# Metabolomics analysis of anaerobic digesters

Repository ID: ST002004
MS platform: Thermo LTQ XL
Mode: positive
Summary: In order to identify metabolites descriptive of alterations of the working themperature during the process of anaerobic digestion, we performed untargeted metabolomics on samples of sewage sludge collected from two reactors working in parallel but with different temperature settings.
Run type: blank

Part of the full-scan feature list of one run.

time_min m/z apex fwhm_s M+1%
3.02 166.097 5.2e3 51 -
3.04 60.044 3.4e5 5 -
3.05 152.959 1.7e4 4 -
3.05 104.992 1.4e4 33 -
3.05 268.098 9.1e3 13 -
3.05 303.309 5.1e3 9 -
3.05 80.947 5.0e3 9 -
3.07 95.060 5.6e3 22 -
3.07 713.067 5.5e3 47 -
3.08 123.940 7.0e3 28 -
3.08 364.342 5.4e3 32 -
3.10 286.108 9.5e3 7 -
3.10 715.064 5.2e3 24 -
3.10 66.149 5.0e3 68 -
3.11 165.113 9.7e3 7 -
3.11 114.893 6.2e3 17 -
3.11 634.452 5.1e3 11 -
3.13 166.974 2.3e4 4 -
3.13 105.042 1.7e4 15 -
3.13 199.188 7.7e3 13 -
3.13 98.918 7.0e3 9 -
3.13 540.447 5.4e3 8 -
3.14 368.028 5.4e3 64 -
3.16 59.060 3.5e5 8 -
3.18 286.121 1.6e4 42 -
3.18 438.378 1.3e4 31 -
3.18 131.081 1.1e4 21 -
3.18 129.077 5.4e3 24 -
3.19 733.995 5.7e3 9 -
3.24 124.086 1.1e4 39 -
3.25 96.921 9.5e3 11 -
3.25 166.106 5.2e3 32 -
3.27 74.096 5.0e4 18 -
3.29 60.044 3.7e5 3 -
3.29 59.060 3.6e5 3 -
3.29 268.097 1.6e4 5 -
3.30 152.959 2.8e4 4 -
3.30 168.933 1.4e4 14 -
3.35 59.060 3.2e5 4 -
3.35 114.091 1.7e4 108 -
3.35 286.106 1.4e4 27 -
3.37 570.457 6.5e3 31 -
3.37 540.446 5.5e3 19 -
3.38 81.044 8.9e3 32 -
3.38 288.117 8.6e3 33 -
3.38 95.024 5.4e3 26 -
3.40 83.060 3.0e4 107 -
3.40 104.992 1.7e4 16 -
3.40 124.087 8.7e3 16 -
3.41 164.110 1.9e5 16 4
3.41 96.921 1.1e4 10 -
3.43 591.428 5.4e3 10 -
3.43 380.337 5.2e3 6 -
3.44 88.075 3.2e5 5 -
3.44 289.113 6.4e3 40 -
3.46 111.066 6.1e4 64 -
3.46 286.108 1.5e4 10 -
3.46 356.352 1.0e4 12 -
3.47 325.072 1.3e4 12 -
3.47 239.081 7.9e3 7 -
3.51 114.091 1.1e4 8 -
3.52 275.277 6.4e3 45 -
3.52 89.071 5.0e3 8 -
3.55 88.075 3.3e5 16 -
3.55 164.110 1.9e5 9 -
3.55 112.895 2.1e4 47 -
3.55 113.045 6.3e3 94 -
3.55 483.408 5.8e3 7 -
3.55 303.308 5.3e3 18 -
3.55 300.201 5.2e3 33 -
3.57 105.042 1.5e4 21 -
3.57 96.921 1.1e4 18 -
3.57 354.285 7.1e3 10 -
3.58 120.966 1.2e4 6 -
3.58 104.992 1.1e4 7 -
3.58 100.112 5.1e3 21 -
3.60 286.120 1.6e4 70 -
3.60 286.107 1.4e4 12 -
3.60 81.044 8.7e3 8 -
3.62 59.060 3.0e5 8 -
3.62 89.079 6.7e3 22 -
3.63 378.321 1.4e4 21 -
3.63 326.068 1.3e4 11 -
3.63 168.068 6.9e3 10 -
3.63 82.052 6.3e3 23 -
3.65 114.893 5.9e3 21 -
3.68 112.050 5.9e3 70 -
3.68 252.019 5.0e3 19 -
3.69 118.086 1.6e4 13 -
3.69 61.047 7.1e3 23 -
3.69 95.060 6.0e3 25 -
3.71 288.117 9.5e3 22 -
3.71 364.342 5.7e3 39 -
3.73 553.208 7.1e3 19 -
3.73 329.324 6.1e3 12 -
3.73 166.097 5.8e3 22 -
3.74 122.096 7.9e3 9 -
3.74 523.302 6.7e3 40 -
3.74 123.940 5.6e3 8 -
3.74 163.132 5.0e3 39 -
